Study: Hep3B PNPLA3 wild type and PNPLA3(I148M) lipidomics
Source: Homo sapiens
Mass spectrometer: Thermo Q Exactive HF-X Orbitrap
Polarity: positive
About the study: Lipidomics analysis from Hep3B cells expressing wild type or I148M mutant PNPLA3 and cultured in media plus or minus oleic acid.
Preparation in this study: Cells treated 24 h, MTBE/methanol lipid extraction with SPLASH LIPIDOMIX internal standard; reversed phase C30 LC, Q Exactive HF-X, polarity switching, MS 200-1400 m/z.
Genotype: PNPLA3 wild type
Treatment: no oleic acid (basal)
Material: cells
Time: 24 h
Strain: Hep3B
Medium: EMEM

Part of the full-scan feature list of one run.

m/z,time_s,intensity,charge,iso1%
653.5496,819,5.3e5,-,-
629.5502,820,4.3e6,1,54
797.6531,820,3.4e6,1,49
754.5352,820,1.5e6,-,-
841.6415,820,8.2e5,-,-
1258.0160,820,8.0e5,1,104
1466.9079,820,5.1e5,-,-
1376.0768,820,5.0e5,-,-
792.5507,820,4.3e6,1,47
1132.7714,820,2.1e6,1,68
591.5339,820,2.0e6,1,42
728.5585,820,1.3e6,-,-
1540.1298,820,1.2e6,1,108
1544.1617,820,9.0e5,1,67
858.5976,820,7.1e5,-,-
1389.0894,820,6.5e5,1,70
1483.9344,820,5.8e5,-,-
1582.1765,820,5.4e5,1,124
1566.1400,820,4.8e5,-,-
1363.0745,821,6.8e5,1,75
1502.1146,821,6.1e5,1,117
1564.1285,821,5.2e5,-,-
1401.0881,821,4.8e5,1,118
861.6172,822,7.7e5,-,-
850.5703,822,7.4e5,1,61
755.5391,822,6.6e5,-,-
686.5733,823,2.1e6,1,51
774.5173,823,7.9e5,-,-
729.5616,823,7.8e5,-,-
818.6393,823,5.9e5,1,73
744.5900,824,6.1e6,1,39
691.5270,824,2.0e6,1,41
713.6553,824,6.4e5,-,-
859.6017,824,5.0e5,-,-
850.6314,825,1.4e6,1,49
860.6133,825,1.4e6,-,-
856.6527,825,6.1e5,-,-
708.5042,825,5.5e5,-,-
816.6284,825,5.0e5,-,-
922.6362,826,5.0e5,-,-
557.4451,826,4.8e5,-,-
1263.8305,827,1.4e6,1,84
601.4717,827,4.7e5,-,-
822.5972,829,3.2e6,1,48
774.5351,830,1.0e6,-,-
384.3257,830,5.6e5,-,-
890.6373,830,5.2e5,-,-
771.6369,830,1.4e6,-,-
1482.9043,830,8.1e5,1,74
794.6056,832,3.7e6,1,54
842.5904,832,2.1e6,1,55
970.7187,832,7.7e5,1,68
804.5500,832,6.7e5,1,52
641.5492,832,4.7e5,1,39
824.6158,833,3.6e6,1,55
550.5555,833,1.3e6,1,37
1457.9204,833,8.4e5,1,72
1440.8924,833,6.7e5,1,82
1123.7834,833,5.9e5,1,53
772.6413,833,5.6e5,-,-
1181.0393,834,2.5e6,1,69
1106.7557,834,2.2e6,1,63
610.5851,834,2.1e6,1,35
717.6127,834,6.5e5,1,31
1128.7379,834,5.0e5,1,60
214.4063,834,4.8e5,-,-
631.4696,835,5.3e6,1,41
1207.9987,835,2.5e6,1,81
778.5746,835,2.4e6,1,47
313.2734,835,2.4e6,1,22
868.6062,835,1.2e6,1,58
604.5062,835,9.5e5,1,40
1207.0553,835,8.7e5,1,45
530.5291,835,6.7e5,-,-
264.2684,835,5.7e5,-,-
337.2734,836,3.4e6,1,22
820.6219,836,2.3e6,1,54
575.5032,836,2.1e6,1,41
1234.0183,836,1.7e6,1,99
339.2893,836,1.3e6,-,-
1279.8258,836,9.5e5,1,81
526.4311,837,1.9e6,-,-
601.5187,837,1.1e6,1,46
619.5294,837,6.0e5,1,34
657.4854,838,3.2e6,1,37
1261.0373,838,7.3e5,1,43
1260.0344,838,5.4e5,-,-
274.2738,839,2.4e6,-,-
722.5957,839,6.6e5,-,-
663.5665,839,5.9e5,-,-
1237.8148,841,3.1e6,1,66
1259.7975,841,7.7e5,1,77
1254.8409,841,5.5e5,1,84
720.5897,842,5.3e6,1,47
745.6557,842,4.3e6,1,45
723.6016,842,4.3e6,1,47
729.6611,842,2.3e6,1,42
707.6054,842,1.9e6,1,51
1011.9056,842,1.0e6,1,90
739.5716,842,5.7e5,1,46
